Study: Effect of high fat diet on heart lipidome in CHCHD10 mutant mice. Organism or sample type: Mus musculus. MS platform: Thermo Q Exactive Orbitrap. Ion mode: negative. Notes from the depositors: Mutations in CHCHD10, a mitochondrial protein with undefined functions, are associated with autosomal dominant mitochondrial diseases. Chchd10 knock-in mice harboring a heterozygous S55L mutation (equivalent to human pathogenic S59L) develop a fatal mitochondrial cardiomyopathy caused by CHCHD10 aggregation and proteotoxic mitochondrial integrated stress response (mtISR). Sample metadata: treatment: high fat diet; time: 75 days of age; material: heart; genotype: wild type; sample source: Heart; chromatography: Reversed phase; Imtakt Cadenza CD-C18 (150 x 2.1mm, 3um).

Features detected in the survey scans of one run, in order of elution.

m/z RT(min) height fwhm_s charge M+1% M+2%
278.0430 1.94 1.7e5 6 - - -
456.1487 1.94 1.6e5 3 - - -
365.9728 1.94 1.5e5 8 - - -
577.0156 1.94 1.3e5 8 - - -
337.0536 1.94 1.2e5 5 - - -
333.9774 1.94 1.0e5 9 - - -
214.0336 1.94 1.0e5 8 - - -
344.9367 1.96 7.0e5 6 - - -
509.9042 1.96 6.3e5 7 - - -
330.9986 1.96 6.2e5 7 - - -
399.0998 1.96 6.2e5 9 1 17 -
360.9108 1.96 6.1e5 6 - - -
493.0532 1.96 5.6e5 8 1 23 -
494.0371 1.96 5.3e5 9 - - -
466.1237 1.96 5.2e5 7 - - -
314.0877 1.96 5.1e5 9 - - -
283.1138 1.96 4.8e5 6 - - -
672.8764 1.96 4.3e5 5 - - -
670.8787 1.96 4.3e5 6 - - -
362.9080 1.96 3.9e5 7 - - -
438.9272 1.96 3.8e5 7 - - -
454.9015 1.96 3.8e5 7 - - -
325.1255 1.96 3.8e5 6 - - -
493.9685 1.96 3.4e5 5 - - -
346.9337 1.96 3.4e5 5 - - -
654.9052 1.96 3.1e5 5 - - -
366.9655 1.96 3.0e5 6 - - -
513.9622 1.96 3.0e5 7 - - -
375.8917 1.96 3.0e5 7 - - -
418.8695 1.96 2.9e5 5 - - -
501.9630 1.96 2.8e5 6 - - -
350.9916 1.96 2.8e5 5 - - -
222.0984 1.96 2.7e5 8 - - -
203.9947 1.96 2.7e5 7 - - -
338.9914 1.96 2.7e5 6 - - -
444.9819 1.96 2.7e5 7 - - -
267.0061 1.96 2.6e5 6 - - -
688.8499 1.96 2.6e5 7 - - -
529.9362 1.96 2.6e5 6 - - -
343.9440 1.96 2.5e5 5 - - -
422.9535 1.96 2.5e5 5 - - -
531.9337 1.96 2.5e5 7 - - -
547.9667 1.96 2.4e5 8 - - -
224.9590 1.96 2.4e5 7 - - -
444.8723 1.96 2.4e5 6 - - -
260.0721 1.96 2.3e5 6 - - -
522.8891 1.96 2.3e5 8 - - -
436.8404 1.96 2.3e5 7 - - -
493.9306 1.96 2.3e5 5 - - -
591.8702 1.96 2.3e5 7 - - -
434.8436 1.96 2.1e5 5 - - -
381.9650 1.96 2.1e5 7 - - -
475.9570 1.96 2.1e5 5 - - -
581.8408 1.96 2.0e5 5 - - -
671.9965 1.96 2.0e5 7 - - -
434.9532 1.96 2.0e5 5 - - -
601.8986 1.96 2.0e5 6 - - -
376.0202 1.96 2.0e5 6 - - -
656.9017 1.96 2.0e5 7 - - -
368.9628 1.96 2.0e5 6 - - -
459.9819 1.96 1.9e5 7 - - -
506.9148 1.96 1.8e5 7 - - -
656.0241 1.96 1.8e5 7 - - -
657.0076 1.96 1.8e5 7 - - -
519.9340 1.96 1.8e5 8 - - -
267.9634 1.96 1.7e5 8 - - -
528.9438 1.96 1.7e5 6 - - -
391.9945 1.96 1.7e5 8 - - -
461.0847 1.96 1.7e5 7 - - -
528.9619 1.96 1.7e5 5 - - -
353.0272 1.96 1.6e5 6 - - -
373.9721 1.96 1.6e5 13 - - -
430.8957 1.96 1.6e5 6 - - -
446.8700 1.96 1.5e5 5 - - -
496.8435 1.96 1.4e5 6 - - -
535.9098 1.96 1.3e5 7 - - -
343.0037 1.96 1.3e5 7 - - -
551.9327 1.96 1.3e5 7 - - -
732.8777 1.96 1.3e5 6 - - -
376.0088 1.96 1.2e5 9 - - -
538.8633 1.96 1.2e5 7 - - -
238.0721 1.96 1.1e5 5 - - -
314.0971 1.96 1.1e5 9 - - -
315.0717 1.96 8.4e4 8 - - -
290.0344 1.96 8.1e4 15 - - -
662.0227 1.98 7.1e5 5 - - -
440.0289 1.98 6.9e5 6 - - -
737.9346 1.98 6.3e5 5 - - -
721.9612 1.98 6.2e5 6 - - -
259.9402 1.98 6.2e5 10 - - -
581.0186 1.98 6.2e5 6 - - -
517.9366 1.98 5.8e5 7 - - -
346.9726 1.98 5.8e5 7 - - -
258.0750 1.98 5.7e5 7 - - -
452.1381 1.98 5.5e5 6 - - -
354.9658 1.98 5.3e5 7 - - -
259.9823 1.98 5.3e5 6 - - -
533.9108 1.98 5.2e5 7 - - -
471.0034 1.98 5.0e5 7 - - -
491.9335 1.98 5.0e5 6 - - -
299.0878 1.98 4.7e5 8 - - -
428.8983 1.98 4.7e5 6 - - -
341.0061 1.98 4.5e5 8 - - -
775.8911 1.98 4.4e5 6 - - -
684.0047 1.98 4.4e5 5 - - -
410.1275 1.98 4.4e5 6 - - -
815.0737 1.98 4.4e5 3 - - -
635.0250 1.98 4.3e5 7 - - -
455.0298 1.98 4.2e5 7 - - -
565.0448 1.98 4.2e5 6 - - -
846.9768 1.98 4.2e5 5 - - -
523.9913 1.98 4.0e5 7 - - -
361.0205 1.98 3.9e5 7 - - -
295.0009 1.98 3.9e5 7 - - -
831.0479 1.98 3.8e5 5 - - -
376.9944 1.98 3.7e5 7 - - -
413.1429 1.98 3.7e5 7 - - -
603.0007 1.98 3.7e5 6 - - -
243.9662 1.98 3.6e5 9 - - -
743.9430 1.98 3.6e5 6 - - -
285.1128 1.98 3.5e5 7 - - -
419.0213 1.98 3.5e5 7 - - -
884.9312 1.98 3.5e5 5 - - -
539.9661 1.98 3.4e5 6 - - -
431.0913 1.98 3.4e5 7 - - -
471.9877 1.98 3.4e5 6 - - -
286.0606 1.98 3.3e5 9 - - -
543.0163 1.98 3.2e5 6 - - -
279.0271 1.98 3.2e5 7 - - -
491.9805 1.98 3.2e5 6 - - -
325.0324 1.98 3.2e5 6 - - -
422.9116 1.98 3.2e5 7 - - -
406.9380 1.98 3.0e5 7 - - -
252.0549 1.98 3.0e5 9 - - -
706.0333 1.98 3.0e5 5 - - -
646.0493 1.98 3.0e5 5 - - -
569.9075 1.98 2.9e5 7 - - -
217.0298 1.98 2.8e5 7 - - -
686.8531 1.98 2.8e5 5 - - -
424.0559 1.98 2.8e5 6 - - -
690.0588 1.98 2.8e5 7 - - -
515.9594 1.98 2.7e5 9 - - -
509.9431 1.98 2.7e5 6 - - -
370.9397 1.98 2.7e5 8 - - -
476.0060 1.98 2.6e5 5 - - -
761.9131 1.98 2.6e5 6 - - -
862.9494 1.98 2.6e5 6 - - -
636.1760 1.98 2.6e5 6 - - -
462.0586 1.98 2.5e5 5 - - -
354.0271 1.98 2.5e5 8 - - -
330.0705 1.98 2.4e5 8 - - -
664.0197 1.98 2.4e5 5 - - -
868.9556 1.98 2.4e5 5 - - -
460.9559 1.98 2.4e5 6 - - -
809.0197 1.98 2.3e5 5 - - -
740.0122 1.98 2.2e5 6 - - -
315.0248 1.98 2.1e5 9 - - -
345.0976 1.98 2.0e5 6 - - -
924.8849 1.98 2.0e5 6 - - -
853.0299 1.98 1.9e5 5 - - -
468.1397 1.98 1.9e5 6 - - -
446.0845 1.98 1.7e5 6 - - -
520.0607 1.98 1.7e5 5 - - -
439.0551 1.98 1.7e5 7 - - -
225.0617 1.98 1.6e5 9 - - -
403.0468 1.98 1.5e5 7 - - -
553.9330 1.98 1.5e5 7 - - -
676.9331 1.98 1.5e5 7 - - -
581.9932 1.98 1.4e5 5 - - -
265.9953 1.98 1.3e5 9 - - -
512.0088 1.98 1.2e5 10 - - -
493.9957 1.98 9.5e4 6 - - -
250.0205 1.98 9.3e4 9 - - -
592.9896 1.98 9.0e4 9 - - -
848.9722 1.98 7.8e4 5 - - -
543.0625 2.00 7.1e5 6 - - -
336.0916 2.00 7.0e5 6 - - -
505.1067 2.00 6.6e5 7 - - -
699.9789 2.00 6.2e5 6 1 26 30
630.1218 2.00 6.2e5 6 - - -
411.9930 2.00 6.1e5 6 - - -
389.1317 2.00 5.5e5 7 - - -
668.0778 2.00 5.3e5 5 - - -
293.0495 2.00 5.2e5 6 - - -
624.0680 2.00 5.0e5 3 - - -
436.0986 2.00 5.0e5 7 - - -
593.0155 2.00 4.9e5 7 - - -
824.9938 2.00 4.6e5 5 - - -
787.0374 2.00 3.9e5 6 - - -
618.9758 2.00 3.7e5 6 - - -
577.0408 2.00 3.5e5 7 - - -
268.0707 2.00 3.4e5 8 - - -
282.0845 2.00 3.3e5 9 - - -
652.1035 2.00 3.3e5 5 - - -
634.0416 2.00 3.3e5 7 - - -
280.0110 2.00 3.0e5 7 - - -
793.0925 2.00 3.0e5 6 - - -
755.1360 2.00 2.7e5 5 - - -
498.0321 2.00 2.7e5 6 - - -
527.0882 2.00 2.7e5 6 - - -
718.0305 2.00 2.7e5 5 - - -
509.9699 2.00 2.6e5 7 - - -
451.0989 2.00 2.6e5 8 - - -
420.1253 2.00 2.5e5 6 - - -
488.0029 2.00 2.4e5 7 - - -
547.9255 2.00 2.4e5 7 - - -
514.0053 2.00 2.3e5 6 - - -
412.1590 2.00 2.2e5 8 - - -
672.9809 2.00 2.2e5 7 - - -
585.8815 2.00 2.2e5 7 - - -
295.9849 2.00 2.2e5 8 - - -
531.9519 2.00 2.1e5 5 - - -
886.9268 2.00 2.0e5 3 - - -
755.9862 2.00 2.0e5 7 - - -
749.0796 2.00 2.0e5 5 - - -
382.1011 2.00 2.0e5 13 - - -
398.1433 2.00 2.0e5 5 - - -
739.9315 2.00 2.0e5 5 - - -
452.0829 2.00 1.9e5 6 - - -
922.8873 2.00 1.8e5 5 - - -
311.0140 2.00 1.7e5 6 - - -
511.1611 2.00 1.7e5 5 - - -
599.0697 2.00 1.6e5 5 - - -
587.0268 2.00 1.6e5 7 - - -
633.9731 2.00 1.5e5 6 - - -
619.0513 2.00 1.5e5 6 - - -
723.9584 2.00 1.4e5 6 - - -
372.1049 2.02 4.3e5 5 - - -
362.1209 2.02 3.1e5 5 - - -
273.1458 2.02 2.0e5 12 - - -
642.1175 2.02 1.9e5 5 - - -
535.1545 2.02 1.9e5 5 - - -
385.1478 2.02 1.9e5 5 - - -
510.0297 2.02 1.7e5 10 - - -
221.9844 2.02 1.3e5 8 - - -
672.9410 2.02 1.2e5 6 - - -
352.0823 2.02 1.1e5 7 - - -
435.1249 2.02 1.1e5 5 - - -
597.0693 2.02 1.0e5 6 - - -
236.4784 2.02 1.0e5 6 - - -
555.0594 2.02 1.0e5 6 - - -
514.2846 2.04 5.9e5 9 - - -
289.0680 2.04 5.8e5 8 1 9 -
287.0019 2.04 5.4e5 7 - - -
266.0897 2.04 4.1e5 8 1 17 -
395.1320 2.04 2.5e5 6 - - -
291.0062 2.04 1.4e5 6 - - -
403.0065 2.04 1.3e5 6 - - -
296.0213 2.04 1.1e5 5 - - -
209.0668 2.04 1.0e5 3 - - -
390.1156 2.04 9.4e4 6 - - -
303.0327 2.04 9.2e4 3 - - -
797.0112 2.04 9.0e4 8 - - -
298.0240 2.06 5.7e5 7 1 9 -
302.0527 2.06 3.0e5 9 - - -
208.9860 2.06 2.7e5 10 - - -
320.0623 2.06 2.3e5 5 - - -
276.0410 2.06 2.2e5 7 - - -
248.0401 2.06 2.1e5 5 - - -
365.0506 2.06 1.9e5 7 1 22 -
298.0018 2.06 1.1e5 5 - - -
282.0282 2.06 8.9e4 3 - - -
313.9971 2.06 6.9e4 5 - - -
269.0881 2.08 3.5e5 13 - - -
332.0967 2.08 2.1e5 5 - - -
219.0148 2.08 2.0e5 14 - - -
210.9830 2.08 1.0e5 9 - - -
249.0617 2.08 1.0e5 5 - - -
248.9247 2.08 8.3e4 7 - - -
331.1149 2.08 7.7e4 3 - - -
237.0619 2.08 6.4e4 7 - - -
271.1037 2.08 6.0e4 5 - - -
263.0411 2.09 7.1e5 13 - - -
343.1181 2.09 2.8e5 8 - - -
247.0633 2.09 2.4e5 7 - - -
273.0498 2.09 2.2e5 7 - - -
392.1202 2.09 2.0e5 8 - - -
347.0793 2.09 6.7e4 5 - - -
445.0172 2.09 6.5e4 9 - - -
277.0739 2.11 5.7e5 9 - - -
236.0212 2.11 4.7e5 8 - - -
231.0320 2.11 4.2e5 7 1 8 -
258.0500 2.11 2.7e5 6 - - -
395.0614 2.11 2.6e5 7 1 16 -
364.1073 2.11 2.4e5 8 - - -
201.0382 2.11 2.1e5 7 - - -
257.0758 2.11 1.4e5 7 - - -
276.0776 2.11 1.2e5 8 - - -
379.0874 2.11 1.1e5 6 - - -
253.9931 2.11 9.5e4 7 - - -
274.0338 2.11 9.4e4 6 - - -
474.0439 2.11 8.6e4 7 - - -
230.0355 2.11 8.2e4 7 - - -
342.0885 2.11 8.1e4 8 - - -
341.0799 2.11 7.8e4 6 - - -
250.1300 2.11 6.1e4 6 - - -
245.0481 2.11 5.9e4 6 - - -
363.1113 2.11 5.9e4 8 - - -
316.1211 2.11 5.6e4 5 - - -
272.0903 2.13 6.4e4 8 - - -
533.1060 2.13 6.1e4 13 - - -
349.0950 2.13 5.7e4 5 - - -
313.0994 2.15 3.6e5 16 1 8 32
402.1380 2.15 2.2e5 8 1 13 -
357.1063 2.15 1.8e5 13 - - -
359.1253 2.15 1.5e5 9 1 21 -
331.0846 2.15 1.5e5 7 - - -
391.1165 2.15 1.3e5 8 - - -
367.1549 2.17 1.7e5 7 - - -
433.1268 2.17 7.1e4 7 - - -
221.0125 2.17 6.0e4 8 - - -
375.0214 2.17 5.9e4 7 - - -
279.0723 2.17 5.7e4 8 - - -
323.0987 2.19 5.0e5 7 1 14 -
269.0437 2.19 3.1e5 9 1 12 36
355.1105 2.19 2.6e5 8 - - -
444.1486 2.19 1.6e5 7 1 19 -
409.1656 2.19 1.6e5 8 1 18 -
233.0669 2.19 1.4e5 8 - - -
319.1336 2.19 1.0e5 7 - - -
272.0782 2.23 6.0e4 7 - - -
298.9434 2.25 7.7e4 6 - - -
659.3965 2.31 6.7e4 7 1 41 -
329.1151 2.37 1.2e5 8 - - -
497.1685 2.53 8.0e4 21 - - -
313.1204 2.57 1.1e5 12 1 22 -
242.1768 2.59 1.4e5 10 1 14 -
447.1354 2.63 1.0e5 10 1 23 -
376.1773 2.70 2.6e5 9 1 21 -
329.2341 2.70 1.0e5 10 1 21 -
581.2423 3.19 7.2e4 11 1 41 -
499.2607 3.29 2.6e5 10 1 24 -
488.2388 3.29 7.5e4 12 1 38 -
472.2229 3.29 6.5e4 8 1 31 -
410.2223 3.31 5.2e5 8 1 22 31
785.4759 3.31 2.1e5 7 1 49 32
464.2773 3.31 1.4e5 10 1 26 3
329.0477 3.45 4.7e5 8 1 12 7
375.0532 3.45 1.7e5 8 1 16 6
392.0436 3.45 1.2e5 8 1 12 -
365.0243 3.45 8.9e4 8 1 18 46
581.2422 3.53 1.9e5 11 1 39 9
432.2975 3.67 6.8e4 15 1 26 -
243.1970 3.69 7.4e4 13 1 21 -
431.1848 3.75 4.0e5 9 1 21 3
448.1753 3.75 2.0e5 9 1 20 4
421.1563 3.75 1.6e5 9 1 22 33
661.2779 3.86 1.0e5 11 1 30 8
213.1501 3.88 6.3e4 10 1 14 -
561.2419 3.90 7.9e4 11 1 30 -
297.1536 3.94 6.1e5 17 1 17 4
265.1485 3.94 5.6e5 9 1 13 5
583.2839 3.94 5.9e4 11 1 31 -
350.1262 3.96 6.2e4 9 1 21 -
537.2418 3.98 7.8e4 11 1 31 -
458.3135 4.08 1.1e5 15 1 27 -
269.2128 4.14 1.5e5 15 1 15 -
390.2409 4.14 6.2e4 10 1 25 -
643.2905 4.27 3.7e5 10 1 36 10
590.2515 4.31 5.5e4 11 1 31 -
609.2991 4.35 7.4e4 12 - - -
492.2394 4.39 6.4e4 10 1 27 -
295.2281 4.43 8.7e4 13 1 22 -
484.3287 4.43 7.3e4 12 1 32 -
586.3163 4.43 6.1e4 8 1 35 -
687.2774 4.45 5.0e5 8 1 40 10
739.2490 4.45 1.9e5 8 1 33 8
704.2689 4.45 1.4e5 8 1 27 -
749.2478 4.45 1.3e5 10 1 48 11
755.2650 4.45 1.1e5 10 1 38 -
703.2508 4.45 1.0e5 8 - - -
1239.5861 4.45 9.4e4 7 1 70 33
817.2359 4.45 5.6e4 10 1 36 -
239.1655 4.49 2.0e5 8 1 15 -
544.2688 4.51 1.5e5 10 1 33 -
522.2632 4.51 1.1e5 9 1 24 -
396.1467 4.53 1.2e5 22 1 19 -
379.1566 4.53 9.7e4 15 1 22 -
309.1748 4.57 1.8e5 7 1 20 -
215.1655 4.57 1.7e5 9 1 14 -
663.2774 4.57 6.9e4 9 1 32 -
279.1640 4.59 1.1e5 9 1 19 -
555.2739 4.61 7.6e4 10 1 34 -
520.2690 4.63 5.7e4 9 1 32 -
645.3061 4.65 3.1e5 9 1 36 9
512.3003 4.69 1.1e5 10 1 26 -
570.2853 4.71 6.3e4 10 1 34 -
562.3163 4.76 4.8e5 10 1 30 6
531.2739 4.82 1.1e5 9 1 32 6
421.2276 4.82 7.9e4 9 1 23 -
353.2009 4.88 1.2e5 11 1 15 7
563.2569 4.92 3.6e5 12 1 36 -
460.3284 4.96 2.1e5 14 1 24 -
474.2627 4.96 2.1e5 9 1 21 -
564.2961 4.96 1.1e5 8 1 41 -
575.2609 4.96 1.0e5 6 1 31 -
537.2774 4.96 6.4e4 5 1 45 36
732.2901 4.98 3.0e5 11 1 36 -
1074.6063 4.98 8.6e4 7 1 59 -
794.2611 4.98 7.3e4 9 - - -
